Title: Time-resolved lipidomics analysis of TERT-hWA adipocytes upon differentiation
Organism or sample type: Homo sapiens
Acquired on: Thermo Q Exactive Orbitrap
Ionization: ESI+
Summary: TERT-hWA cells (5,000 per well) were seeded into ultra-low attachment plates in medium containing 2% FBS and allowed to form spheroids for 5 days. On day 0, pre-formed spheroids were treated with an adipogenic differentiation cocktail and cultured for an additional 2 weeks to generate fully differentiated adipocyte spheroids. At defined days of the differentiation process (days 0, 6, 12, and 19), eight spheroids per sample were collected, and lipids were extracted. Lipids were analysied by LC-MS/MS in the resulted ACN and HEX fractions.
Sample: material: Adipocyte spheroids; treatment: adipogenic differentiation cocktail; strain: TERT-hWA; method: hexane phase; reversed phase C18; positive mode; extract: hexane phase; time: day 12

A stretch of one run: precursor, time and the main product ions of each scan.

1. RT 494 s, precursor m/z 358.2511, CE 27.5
mz,intensity
91.0549,999
96.9224,170
97.0075,363
149.0240,478
159.0212,168
164.9209,900
215.0837,689
222.8801,493
271.1462,176
275.1415,333

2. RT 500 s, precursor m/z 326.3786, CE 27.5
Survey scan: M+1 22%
mz,intensity
59.0500,39
88.0763,22
97.0057,20
98.9848,546
116.9953,21
117.0914,18
159.0421,147
174.9925,113
235.0501,26
326.3787,999

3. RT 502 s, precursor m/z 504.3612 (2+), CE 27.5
mz,intensity
96.9225,198
97.0064,370
97.0098,143
232.8969,231
232.9086,980
300.8958,999
347.1783,839
403.2412,460
407.2359,193
463.2976,159

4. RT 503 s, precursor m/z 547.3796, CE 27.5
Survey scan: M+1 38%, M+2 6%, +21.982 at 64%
mz,intensity
80.9487,54
90.9773,37
97.0051,20
97.0085,43
158.9646,32
216.9230,58
226.9524,25
257.1545,38
341.2118,999
401.2695,71

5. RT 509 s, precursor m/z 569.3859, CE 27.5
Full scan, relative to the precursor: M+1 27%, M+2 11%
mz,intensity
57.0708,44
65.8989,462
97.0058,84
97.0089,89
290.8672,44
457.2750,88
511.3226,153
513.3375,297
533.7638,43
569.3882,999

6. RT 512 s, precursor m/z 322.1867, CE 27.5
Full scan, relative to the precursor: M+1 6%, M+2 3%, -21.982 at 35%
mz,intensity
80.9487,999
97.0082,877
101.0601,459
128.9538,920
136.1451,434
144.8363,410
157.0500,492
187.0972,778
310.3598,450
317.7621,446

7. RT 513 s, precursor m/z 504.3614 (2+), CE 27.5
mz,intensity
96.9225,255
97.0059,228
164.9212,166
232.8976,139
232.9083,999
300.8962,839
347.1777,973
403.2402,370
459.3040,260
757.9034,112

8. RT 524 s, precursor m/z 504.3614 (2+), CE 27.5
mz,intensity
96.9224,379
97.0066,391
164.9209,164
232.8970,165
232.9084,861
300.8958,999
347.1777,659
403.2404,528
459.3041,123
463.2972,181

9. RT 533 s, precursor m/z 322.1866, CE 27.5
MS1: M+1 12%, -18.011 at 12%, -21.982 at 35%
mz,intensity
68.0254,339
70.0972,330
80.9488,341
86.0859,335
97.0079,999
128.9539,800
151.0970,339
157.0499,549
187.0971,879
244.1561,346

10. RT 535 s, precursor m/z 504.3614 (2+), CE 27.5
mz,intensity
96.9224,297
97.0060,288
97.0093,165
164.9210,298
232.8969,263
232.9084,999
300.8960,901
347.1777,711
403.2391,529
407.2359,312

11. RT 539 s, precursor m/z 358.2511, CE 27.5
mz,intensity
91.0549,999
97.0076,304
149.0236,410
159.0206,166
164.9210,766
203.9021,117
215.0833,537
222.8795,350
232.9090,157
275.1412,289

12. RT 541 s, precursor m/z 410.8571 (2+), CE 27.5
mz,intensity
66.4437,225
80.9486,984
90.9773,403
141.0549,126
158.9643,184
206.8945,193
216.9232,999
226.9521,139
327.0784,399
369.1255,281

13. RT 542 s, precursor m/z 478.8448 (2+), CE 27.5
mz,intensity
66.4156,233
66.4235,117
80.9486,548
88.1127,213
90.9772,317
97.0068,121
158.9643,296
206.8943,115
216.9231,999
226.9517,373

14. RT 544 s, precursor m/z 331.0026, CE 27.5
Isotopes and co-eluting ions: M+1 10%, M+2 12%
mz,intensity
80.9486,92
97.0071,73
98.9848,999
100.9891,29
159.0420,250
174.9925,76
176.9896,92
204.9135,41
215.0833,29
216.0866,28

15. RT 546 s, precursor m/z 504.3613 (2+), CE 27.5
mz,intensity
89.0604,341
96.9224,286
97.0088,259
151.0968,999
232.8971,154
232.9085,679
300.8960,813
347.1781,460
403.2409,401
463.2991,176

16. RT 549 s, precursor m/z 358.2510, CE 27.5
mz,intensity
66.0097,199
66.0112,999
91.0549,839
97.0076,337
149.0238,330
164.9209,793
215.0835,532
222.8799,402
232.9089,207
275.1407,270

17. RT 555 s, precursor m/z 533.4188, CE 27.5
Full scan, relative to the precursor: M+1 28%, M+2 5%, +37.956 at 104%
mz,intensity
97.0057,140
97.0089,160
135.0034,91
226.9507,81
289.7046,82
331.8514,96
435.8223,83
502.8303,86
527.5810,91
533.4193,999

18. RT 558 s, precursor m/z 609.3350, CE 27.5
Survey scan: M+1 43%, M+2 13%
mz,intensity
80.9486,227
97.0056,591
97.0091,598
105.0705,271
282.2801,209
312.7430,220
362.1455,211
423.3691,211
531.1371,235
609.3373,999

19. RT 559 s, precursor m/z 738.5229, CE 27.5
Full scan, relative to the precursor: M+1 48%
mz,intensity
59.0501,10
71.9339,17
71.9361,44
97.0079,51
216.9229,10
479.2361,30
535.2983,54
591.3613,152
647.4236,999
647.4650,11

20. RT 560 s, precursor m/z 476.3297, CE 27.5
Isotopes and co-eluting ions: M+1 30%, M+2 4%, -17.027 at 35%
mz,intensity
89.0603,108
90.9773,116
97.0069,131
133.0861,62
291.1158,231
347.1776,999
403.2405,329
407.2351,341
442.0586,49
463.2974,148

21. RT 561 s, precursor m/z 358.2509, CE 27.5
mz,intensity
91.0549,999
96.9226,143
97.0073,304
149.0235,563
159.0209,135
164.9209,997
215.0835,530
222.8795,466
232.9081,169
275.1415,309

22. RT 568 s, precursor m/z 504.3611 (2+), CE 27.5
mz,intensity
96.9225,407
167.0558,258
232.8975,226
232.9086,999
299.0624,297
300.0624,362
300.8959,932
347.1775,871
403.2405,489
407.2362,222

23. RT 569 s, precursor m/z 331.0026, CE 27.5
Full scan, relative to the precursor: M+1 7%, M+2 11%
mz,intensity
80.9486,117
97.0078,80
98.9848,999
116.9952,39
159.0207,47
159.0421,296
174.9926,63
176.9899,111
215.0835,23
216.0872,45

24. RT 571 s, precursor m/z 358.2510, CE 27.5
mz,intensity
65.9434,999
91.0549,677
96.9225,202
97.0061,316
149.0238,331
164.9208,932
215.0837,624
222.8798,339
232.9082,165
275.1414,299

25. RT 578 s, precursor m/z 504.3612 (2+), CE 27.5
mz,intensity
96.9224,292
164.9209,223
167.0556,215
232.8970,251
232.9086,999
299.0623,179
300.0626,241
300.8961,933
347.1775,848
403.2403,436

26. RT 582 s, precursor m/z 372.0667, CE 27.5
mz,intensity
82.9457,716
90.9775,768
97.0069,924
98.9849,794
107.9675,488
111.0446,555
147.0654,999
148.0689,480
174.9926,567
327.0790,627

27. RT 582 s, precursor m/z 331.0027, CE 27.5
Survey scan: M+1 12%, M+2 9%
mz,intensity
80.9486,104
97.0086,33
98.9848,999
159.0421,212
174.9928,50
176.9897,125
178.9021,42
215.0836,34
216.0872,27
237.0470,33

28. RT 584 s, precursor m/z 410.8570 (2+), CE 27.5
mz,intensity
65.8758,410
80.9486,999
90.9773,448
97.0083,134
158.9644,268
206.8943,176
216.9231,756
226.9521,132
327.0786,332
369.1259,254

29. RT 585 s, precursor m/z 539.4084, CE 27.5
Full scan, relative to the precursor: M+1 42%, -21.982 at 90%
mz,intensity
59.9341,47
66.0211,346
66.0230,61
97.0067,137
167.0559,66
299.0625,59
300.0626,107
301.0596,96
302.0598,81
539.4081,999

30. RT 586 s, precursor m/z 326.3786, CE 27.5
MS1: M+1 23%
mz,intensity
59.0500,32
97.0065,15
98.9848,648
117.0915,16
159.0421,142
174.9925,122
233.0370,15
235.0504,26
251.0006,17
326.3787,999

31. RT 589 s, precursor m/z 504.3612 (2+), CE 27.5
mz,intensity
96.9224,271
97.0084,144
106.9510,177
164.9207,167
232.8969,201
232.9083,721
300.8958,999
347.1775,629
403.2404,349
407.2335,183

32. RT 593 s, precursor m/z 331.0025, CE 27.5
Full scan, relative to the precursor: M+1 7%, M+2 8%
mz,intensity
80.9487,107
97.0080,49
98.9848,999
159.0212,24
159.0421,228
174.9926,73
176.9896,78
204.9131,20
237.0466,39
265.0909,20

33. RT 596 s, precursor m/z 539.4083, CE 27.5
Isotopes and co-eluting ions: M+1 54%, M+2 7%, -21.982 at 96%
mz,intensity
59.9341,48
97.0067,100
98.8549,46
119.0427,44
267.1667,42
301.0595,71
302.0615,43
352.0240,46
357.2054,44
539.4080,999

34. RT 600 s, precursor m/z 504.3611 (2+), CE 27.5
mz,intensity
89.0604,262
96.9225,303
97.0074,274
164.9208,262
232.8973,260
232.9084,999
300.8961,938
347.1777,725
403.2412,420
407.2350,212

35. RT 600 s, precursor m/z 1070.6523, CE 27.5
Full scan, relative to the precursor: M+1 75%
mz,intensity
90.9772,444
97.0085,999
158.9641,317
216.9230,455
226.9518,520
242.0987,260
396.3579,249
410.8588,365
441.4055,257
513.3020,417

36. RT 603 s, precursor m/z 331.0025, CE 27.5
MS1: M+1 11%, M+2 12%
mz,intensity
65.8815,107
65.8835,114
80.9486,99
97.0060,58
98.9848,999
159.0421,264
164.9210,29
174.9925,55
176.9895,143
237.0472,42

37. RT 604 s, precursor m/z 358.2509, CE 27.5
mz,intensity
70.0205,105
91.0550,999
97.0068,267
149.0238,389
159.0207,132
164.9208,727
215.0832,576
222.8797,276
275.1414,300
325.8247,130

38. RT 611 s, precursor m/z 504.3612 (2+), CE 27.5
mz,intensity
96.9224,310
97.0054,195
97.0088,324
106.9511,291
164.9209,199
232.8966,299
232.9082,999
300.8958,942
347.1776,635
403.2395,456

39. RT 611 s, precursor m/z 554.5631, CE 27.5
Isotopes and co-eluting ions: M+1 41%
mz,intensity
97.0078,227
253.2645,321
254.2483,999
271.2747,527
281.2959,639
282.2796,822
285.0107,157
299.3061,534
355.0707,263
509.5052,255

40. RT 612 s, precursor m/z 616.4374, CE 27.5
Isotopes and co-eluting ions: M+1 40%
mz,intensity
57.0708,342
97.0061,208
149.0966,184
218.9199,172
226.9523,199
351.2326,298
403.1906,303
459.2538,569
515.3169,999
571.3796,629

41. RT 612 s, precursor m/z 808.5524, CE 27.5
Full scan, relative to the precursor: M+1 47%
mz,intensity
90.9773,137
97.0088,161
216.9231,295
226.9519,170
233.1543,688
264.9282,136
461.3058,603
485.3057,180
541.3689,999
559.3812,307

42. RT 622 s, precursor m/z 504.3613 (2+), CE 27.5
mz,intensity
96.9225,220
97.0061,296
151.0968,530
164.9208,255
232.9080,999
300.8962,946
347.1776,622
368.8832,221
403.2411,474
407.2341,181

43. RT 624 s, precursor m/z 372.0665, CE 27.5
mz,intensity
60.0817,596
82.9456,805
97.0058,597
97.0090,598
98.9847,999
101.0601,536
107.9672,692
129.0549,928
147.0654,625
327.0786,497

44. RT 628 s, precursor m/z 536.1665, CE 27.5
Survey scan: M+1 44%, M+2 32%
mz,intensity
97.0067,218
167.0558,292
209.1028,94
239.0957,98
281.0516,104
299.0623,999
341.1094,119
344.9768,152
359.0290,99
415.0376,234

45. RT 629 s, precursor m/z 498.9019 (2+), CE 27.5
mz,intensity
80.9486,12
89.0604,26
90.9773,347
97.0059,24
97.0087,21
105.0704,28
133.0861,20
158.9644,579
164.9202,14
226.9519,999

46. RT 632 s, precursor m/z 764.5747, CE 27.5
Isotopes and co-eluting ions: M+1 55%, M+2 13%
mz,intensity
60.0816,46
102.1283,999

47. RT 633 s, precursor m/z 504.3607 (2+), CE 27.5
mz,intensity
89.0604,160
96.9224,231
97.0066,224
151.0968,283
232.8975,195
232.9080,999
242.9257,161
300.8958,805
347.1772,476
403.2399,268

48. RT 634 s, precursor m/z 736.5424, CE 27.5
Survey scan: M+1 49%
mz,intensity
74.0972,999
495.2663,19
551.3297,19

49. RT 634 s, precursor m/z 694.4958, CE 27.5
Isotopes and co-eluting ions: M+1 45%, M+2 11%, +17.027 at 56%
mz,intensity
97.0064,40
226.9517,34
439.2042,125
495.2672,999
551.3298,883
555.3246,97
607.3925,442
611.3879,101
663.4557,104
667.4503,84

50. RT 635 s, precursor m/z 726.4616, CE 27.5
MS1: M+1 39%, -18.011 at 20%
mz,intensity
90.9772,19
97.0066,99
142.8507,17
228.9852,21
528.2280,17
590.8087,18
595.0854,17
637.9334,16
685.4367,999
726.4622,49

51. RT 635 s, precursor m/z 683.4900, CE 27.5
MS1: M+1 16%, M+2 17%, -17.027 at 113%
mz,intensity
97.0080,114
496.2697,236
497.2735,822
498.2760,838
553.3370,519
554.3394,999
609.4001,222
610.4019,501
614.3962,117
666.4626,129

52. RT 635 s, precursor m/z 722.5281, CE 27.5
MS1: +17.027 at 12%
mz,intensity
59.0613,196
60.0565,196
60.0817,999
97.0075,61
439.2060,63
495.2671,476
551.3300,438
555.3237,61
607.3929,241
663.4549,73

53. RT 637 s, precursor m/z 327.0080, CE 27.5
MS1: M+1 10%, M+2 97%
mz,intensity
98.9848,999
153.0703,296
159.0421,243
171.0809,76
174.9926,191
228.0935,82
229.1017,154
233.0367,475
251.0474,169
309.0682,48

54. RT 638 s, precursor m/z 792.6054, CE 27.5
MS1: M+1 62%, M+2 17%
mz,intensity
74.0972,14
88.1128,34
97.0070,41
130.1594,999
686.4402,11

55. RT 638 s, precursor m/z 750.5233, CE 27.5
mz,intensity
88.0765,30
88.1128,999
495.2673,16
551.3303,13

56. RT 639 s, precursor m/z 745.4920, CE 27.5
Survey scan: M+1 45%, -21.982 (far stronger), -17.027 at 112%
mz,intensity
80.9485,182
82.9456,279
83.0611,368
91.0586,43
97.0079,139
155.1790,52
379.3276,49
612.0761,52
685.4368,999
687.4449,292

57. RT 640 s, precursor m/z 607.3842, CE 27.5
mz,intensity
55.0295,62
57.0705,32
327.0784,17
383.1413,111
439.2044,444
495.2672,999
499.2620,41
551.3299,141
555.3247,109
607.3931,11

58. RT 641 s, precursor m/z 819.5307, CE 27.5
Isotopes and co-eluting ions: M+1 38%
mz,intensity
97.0076,117
98.0379,21
156.1387,25
157.0840,693
216.9237,25
472.8759,22
685.4371,999
726.4641,47
745.1912,21
806.2182,23

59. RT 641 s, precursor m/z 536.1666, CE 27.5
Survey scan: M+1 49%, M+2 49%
mz,intensity
91.0581,140
167.0559,214
209.1028,169
223.0641,157
299.0622,999
344.9768,142
359.0286,164
415.0394,194
439.2038,152
495.2662,143

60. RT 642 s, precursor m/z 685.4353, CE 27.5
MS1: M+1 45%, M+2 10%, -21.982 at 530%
mz,intensity
685.3138,7
685.4371,999
685.5343,6
685.5590,7

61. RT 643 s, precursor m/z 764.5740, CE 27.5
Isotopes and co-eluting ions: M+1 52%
mz,intensity
60.0817,51
102.1283,999

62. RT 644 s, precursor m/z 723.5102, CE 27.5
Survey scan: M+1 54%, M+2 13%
mz,intensity
59.0614,139
60.0565,215
60.0817,999
61.0769,432
495.2671,262
496.2700,349
551.3301,217
552.3336,300
608.3971,269
664.4586,113

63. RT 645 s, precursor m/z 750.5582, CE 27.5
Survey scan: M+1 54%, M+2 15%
mz,intensity
88.0764,37
88.1128,999
495.2672,13
551.3303,12

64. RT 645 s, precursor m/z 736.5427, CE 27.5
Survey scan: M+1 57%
mz,intensity
74.0973,999
495.2674,16
551.3303,18

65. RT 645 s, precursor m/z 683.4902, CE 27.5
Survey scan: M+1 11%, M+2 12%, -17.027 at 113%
mz,intensity
441.2106,135
496.2712,310
497.2736,957
498.2768,874
552.3320,139
553.3365,627
554.3392,999
609.4003,150
610.4023,661
666.4634,147

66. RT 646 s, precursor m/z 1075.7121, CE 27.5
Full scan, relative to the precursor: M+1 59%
mz,intensity
90.9773,11
97.0079,21
158.9648,10
216.9238,14
226.9524,12
301.1420,19
413.2672,219
685.4370,999
726.4641,27
745.4957,42

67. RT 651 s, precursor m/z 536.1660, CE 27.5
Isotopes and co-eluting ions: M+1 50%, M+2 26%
mz,intensity
97.0079,188
167.0556,345
209.1028,131
239.0956,137
281.0513,107
299.0624,999
341.1095,157
344.9773,187
359.0290,114
415.0367,138

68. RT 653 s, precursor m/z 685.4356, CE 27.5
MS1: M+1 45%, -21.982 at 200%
mz,intensity
685.3140,7
685.4373,999
685.5349,6
685.5599,7

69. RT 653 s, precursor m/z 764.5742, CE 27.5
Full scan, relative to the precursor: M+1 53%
mz,intensity
60.0817,44
102.1283,999

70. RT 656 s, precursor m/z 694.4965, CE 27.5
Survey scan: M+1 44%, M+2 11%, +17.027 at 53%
mz,intensity
97.0057,67
218.9201,77
226.9524,130
439.2048,123
495.2672,999
551.3297,928
555.3239,94
607.3922,496
611.3888,118
663.4561,119

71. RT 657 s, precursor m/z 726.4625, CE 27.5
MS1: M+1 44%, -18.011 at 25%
mz,intensity
97.0069,356
216.9232,94
226.9516,54
229.1056,72
278.1196,52
656.3087,51
685.3818,74
685.4367,999
686.5753,52
726.4620,60

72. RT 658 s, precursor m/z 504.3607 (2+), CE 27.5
mz,intensity
96.9224,426
106.9511,259
164.9207,350
232.8976,424
232.9085,783
300.8957,999
347.1774,707
403.2402,400
459.3016,240
463.2976,256

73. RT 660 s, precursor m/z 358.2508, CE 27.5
mz,intensity
91.0549,985
96.9225,266
97.0071,355
149.0237,323
159.0207,216
164.9208,999
215.0835,632
222.8801,419
271.1462,173
275.1411,317

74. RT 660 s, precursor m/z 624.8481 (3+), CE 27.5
mz,intensity
158.9644,215
198.9570,53
216.9232,709
226.9519,999
352.8982,209
353.2692,285
381.3007,228
409.3335,55
491.4113,65
519.4423,128

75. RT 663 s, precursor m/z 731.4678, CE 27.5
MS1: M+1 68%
mz,intensity
69.0455,21
75.0452,41
97.0053,25
97.0087,48
226.9517,19
445.2495,18
578.5125,16
619.3431,236
675.4058,999
731.4687,753

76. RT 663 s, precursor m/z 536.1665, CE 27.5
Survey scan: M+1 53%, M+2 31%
mz,intensity
91.0580,97
97.0072,141
167.0557,232
209.1031,137
281.0506,100
299.0624,999
341.1090,208
344.9767,132
359.0289,119
415.0378,151

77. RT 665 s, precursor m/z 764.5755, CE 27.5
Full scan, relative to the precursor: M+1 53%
mz,intensity
60.0817,51
97.0083,17
101.1078,21
102.1283,999

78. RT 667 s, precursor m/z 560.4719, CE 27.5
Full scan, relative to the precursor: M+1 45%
mz,intensity
90.9772,187
97.0067,909
102.1283,999
220.9349,290
238.9422,183
280.1498,196
288.9222,285
313.8460,188
420.3754,211

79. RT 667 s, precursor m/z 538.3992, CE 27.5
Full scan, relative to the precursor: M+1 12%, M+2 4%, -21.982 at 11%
mz,intensity
80.9485,75
97.0074,214
216.9225,125
252.2692,75
264.2690,514
282.2796,119
283.2833,40
299.0616,134
301.0598,82
538.3995,999

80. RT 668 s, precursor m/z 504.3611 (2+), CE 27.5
mz,intensity
96.9225,326
97.0060,270
97.0094,145
232.8972,218
232.9084,999
300.8958,975
347.1776,689
403.2398,536
407.2354,130
459.3033,155

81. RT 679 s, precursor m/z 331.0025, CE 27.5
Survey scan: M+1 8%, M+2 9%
mz,intensity
80.9485,140
97.0056,36
98.9848,999
100.9890,38
116.9954,30
159.0210,33
159.0421,253
174.9925,68
176.9897,149
215.0834,40

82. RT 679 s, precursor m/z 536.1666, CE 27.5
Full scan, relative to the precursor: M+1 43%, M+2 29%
mz,intensity
91.0580,154
97.0085,122
167.0559,286
209.1032,115
281.0509,119
299.0623,999
341.1095,144
344.9774,162
359.0294,162
415.0376,197

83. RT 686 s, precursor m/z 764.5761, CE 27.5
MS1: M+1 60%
mz,intensity
60.0817,44
97.0054,20
97.0088,28
101.1080,26
102.1283,999
500.3954,11

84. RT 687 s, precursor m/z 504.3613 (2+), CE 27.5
mz,intensity
96.9223,399
97.0054,233
97.0088,342
164.9212,200
232.8971,456
232.9084,800
300.8956,999
347.1782,480
403.2399,441
463.2988,253

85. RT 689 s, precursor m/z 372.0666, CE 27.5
mz,intensity
71.0863,463
82.9456,608
97.0069,999
98.9848,697
107.9674,477
129.0550,916
147.0655,619
174.9926,929
251.0012,490
327.0786,603

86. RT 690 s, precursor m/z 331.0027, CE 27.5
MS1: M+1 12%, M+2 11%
mz,intensity
80.9487,83
90.9772,25
97.0064,46
98.9848,999
159.0420,230
174.9925,54
176.9896,95
178.9022,29
215.0838,40
216.0872,29

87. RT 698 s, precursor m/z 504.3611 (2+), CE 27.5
mz,intensity
96.9224,371
97.0068,517
232.8966,376
232.9083,999
279.1017,212
280.1052,219
300.8959,853
347.1774,567
403.2402,301
463.2980,174

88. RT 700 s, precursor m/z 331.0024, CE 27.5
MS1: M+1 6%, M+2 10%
mz,intensity
80.9486,75
97.0058,62
97.0093,40
98.9848,999
100.9889,27
159.0421,260
174.9924,78
176.9897,118
178.9025,37
215.0839,28

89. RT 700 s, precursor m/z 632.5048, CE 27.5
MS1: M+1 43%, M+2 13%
mz,intensity
57.0708,129
66.0769,54
66.0785,404
97.0085,67
279.1021,999
283.2063,54
300.8951,48
335.1647,710
391.2275,145
395.2229,60

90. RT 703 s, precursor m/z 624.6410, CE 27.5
mz,intensity
80.9486,43
88.1128,999
90.9773,93
97.0074,80
158.9646,115
216.9233,281
226.9519,347
282.2794,46
299.3058,34
519.4419,36

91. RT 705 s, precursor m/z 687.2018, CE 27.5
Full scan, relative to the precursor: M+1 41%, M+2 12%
mz,intensity
73.0475,335
91.0580,993
167.0558,354
225.0433,339
239.0954,518
356.0709,377
359.0290,571
360.0291,859
361.0266,999
362.0266,778

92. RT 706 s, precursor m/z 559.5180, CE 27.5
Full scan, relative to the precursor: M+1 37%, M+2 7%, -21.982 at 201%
mz,intensity
559.4287,7
559.4464,5
559.5188,999
559.5906,6
559.6092,7

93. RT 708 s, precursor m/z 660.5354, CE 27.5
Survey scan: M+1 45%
mz,intensity
97.0080,999
101.0596,207
131.0307,212
156.0546,205
216.9229,246
226.9519,232
269.2274,238
279.8628,210
283.2060,519
339.2903,544

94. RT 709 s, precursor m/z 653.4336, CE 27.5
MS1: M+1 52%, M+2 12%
mz,intensity
65.0608,239
91.0581,257
97.0085,480
105.0704,344
133.0861,257
361.0284,352
368.2699,245
568.9730,245
580.7670,230
653.4321,999

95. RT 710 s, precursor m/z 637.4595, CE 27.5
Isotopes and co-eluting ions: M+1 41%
mz,intensity
97.0061,35
97.0094,19
198.1936,11
293.8604,10
305.7762,11
481.7409,11
606.6957,12
622.4319,18
633.8636,11
637.4605,999

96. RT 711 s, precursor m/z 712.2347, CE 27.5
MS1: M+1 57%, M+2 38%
mz,intensity
59.9174,553
90.9773,550
97.0086,791
203.9653,527
226.9527,999
275.9215,587
276.8259,516
417.8539,595
424.7191,495
668.9299,608

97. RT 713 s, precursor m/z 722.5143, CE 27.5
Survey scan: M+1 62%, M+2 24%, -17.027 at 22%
mz,intensity
57.0708,176
97.0054,39
97.0088,41
201.0548,43
280.1832,29
295.1699,36
425.1755,273
481.2386,999
537.3015,599
593.3638,133

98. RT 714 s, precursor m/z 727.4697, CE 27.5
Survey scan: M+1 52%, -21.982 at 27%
mz,intensity
66.0490,40
97.0051,6
97.0082,11
712.4459,12
727.4709,999

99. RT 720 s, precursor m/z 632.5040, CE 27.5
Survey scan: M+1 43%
mz,intensity
57.0707,239
97.0066,64
227.1437,182
279.1025,189
282.1980,235
283.2062,999
335.1644,183
338.2607,176
339.2687,174
391.2282,55

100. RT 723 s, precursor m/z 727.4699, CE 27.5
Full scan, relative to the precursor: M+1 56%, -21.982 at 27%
mz,intensity
66.2275,28
80.8276,18
80.8303,40
97.0081,8
712.4422,11
727.4709,999

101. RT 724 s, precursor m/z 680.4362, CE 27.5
mz,intensity
97.0062,72
439.2048,110
455.1811,131
456.1849,256
495.2672,664
511.2443,479
512.2477,999
551.3296,534
555.3242,62
607.3927,287

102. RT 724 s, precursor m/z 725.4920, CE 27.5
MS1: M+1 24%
mz,intensity
90.9773,50
97.0079,66
455.1814,50
456.1839,85
483.2448,32
511.2445,467
512.2475,999
567.3062,45
568.3081,98
589.4815,119

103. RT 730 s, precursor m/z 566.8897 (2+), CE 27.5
mz,intensity
90.9772,86
97.0077,29
158.9643,184
226.9518,999
294.9406,19
313.2740,20
362.9265,26
399.1184,31
455.1810,77
511.2443,159

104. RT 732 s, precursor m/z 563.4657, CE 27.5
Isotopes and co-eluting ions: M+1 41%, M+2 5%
mz,intensity
80.9486,135
97.0063,145
97.0092,107
158.9640,92
195.1000,64
216.9230,265
226.9518,71
282.2806,72
308.2953,143
563.4668,999

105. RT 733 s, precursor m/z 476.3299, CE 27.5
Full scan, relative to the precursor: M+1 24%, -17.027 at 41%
mz,intensity
90.9772,86
97.0052,65
97.0086,210
128.9540,59
133.0863,74
291.1149,116
347.1776,999
403.2410,215
407.2349,310
463.2982,126

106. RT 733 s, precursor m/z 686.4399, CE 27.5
mz,intensity
91.0581,371
167.0558,123
225.0439,143
239.0954,240
359.0294,375
360.0292,177
361.0262,403
419.0868,124
431.0873,130
686.4405,999

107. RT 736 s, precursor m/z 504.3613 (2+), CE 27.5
mz,intensity
96.9223,406
97.0060,351
232.8972,393
232.9085,776
300.8955,999
347.1774,791
403.2400,524
407.2358,223
459.3018,168
463.2974,274

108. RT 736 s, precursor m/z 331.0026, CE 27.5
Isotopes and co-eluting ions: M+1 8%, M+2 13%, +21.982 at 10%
mz,intensity
80.9486,85
97.0059,31
98.9848,999
100.9889,20
159.0207,29
159.0420,283
174.9926,84
176.9899,134
215.0837,40
216.0863,22

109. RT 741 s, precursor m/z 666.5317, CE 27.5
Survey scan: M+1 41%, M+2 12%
mz,intensity
57.0708,55
71.0864,58
97.0072,347
161.0963,247
203.1074,81
218.9212,50
219.1023,52
293.1761,119
497.2734,85
545.4583,999

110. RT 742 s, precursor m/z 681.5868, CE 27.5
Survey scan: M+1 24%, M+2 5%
mz,intensity
97.0065,363
299.9888,100
440.2079,133
495.2668,533
496.2699,999
551.3290,202
552.3323,792
608.3959,429
664.4561,134
675.2311,95

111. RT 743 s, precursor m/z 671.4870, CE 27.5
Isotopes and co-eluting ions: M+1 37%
mz,intensity
97.0050,258
97.0077,999
125.0212,268
420.3191,267
511.3758,304
521.6192,275
545.4567,555
555.4035,263
567.4377,591
611.4647,661

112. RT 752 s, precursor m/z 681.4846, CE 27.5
mz,intensity
90.9772,96
97.0085,184
440.2078,199
495.2669,373
496.2696,895
551.3277,83
552.3332,999
608.3977,532
664.4557,95
674.8899,82

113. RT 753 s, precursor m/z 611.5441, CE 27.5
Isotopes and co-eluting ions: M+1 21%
mz,intensity
73.0476,44
91.0581,137
133.1047,49
239.0960,67
285.0102,78
299.0629,60
300.0639,48
355.0699,106
356.0703,130
611.5445,999

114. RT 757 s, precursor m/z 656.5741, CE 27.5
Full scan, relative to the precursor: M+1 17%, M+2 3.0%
mz,intensity
97.0083,999
98.0609,395
110.9776,384
128.9533,448
228.2639,446
242.7932,399
301.0131,399
334.7855,408
454.3615,420
500.5440,396

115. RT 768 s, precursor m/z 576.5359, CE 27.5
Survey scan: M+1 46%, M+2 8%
mz,intensity
86.0614,252
97.0070,999
108.9273,269
158.9643,320
197.8492,231
242.2405,277
267.9600,259
371.1765,356
409.9278,252
495.7175,310

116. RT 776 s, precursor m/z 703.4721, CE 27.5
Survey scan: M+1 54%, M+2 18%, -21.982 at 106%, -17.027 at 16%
mz,intensity
57.0708,398
226.9520,178
239.1071,522
255.1020,242
295.1697,999
311.1647,284
367.2271,136
479.2244,139
535.2859,226
591.3522,98

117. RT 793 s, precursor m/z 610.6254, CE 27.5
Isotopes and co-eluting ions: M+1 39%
mz,intensity
91.0580,157
239.0955,149
281.2957,494
282.2796,999
299.3063,630
309.3269,512
310.3110,976
327.3375,611
355.0704,265
565.5679,213

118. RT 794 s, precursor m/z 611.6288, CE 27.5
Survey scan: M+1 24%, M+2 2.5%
mz,intensity
281.2957,468
282.2798,999
283.2832,879
299.3064,541
300.3098,549
310.3110,868
310.3303,487
311.3144,929
327.3378,507
328.3410,539
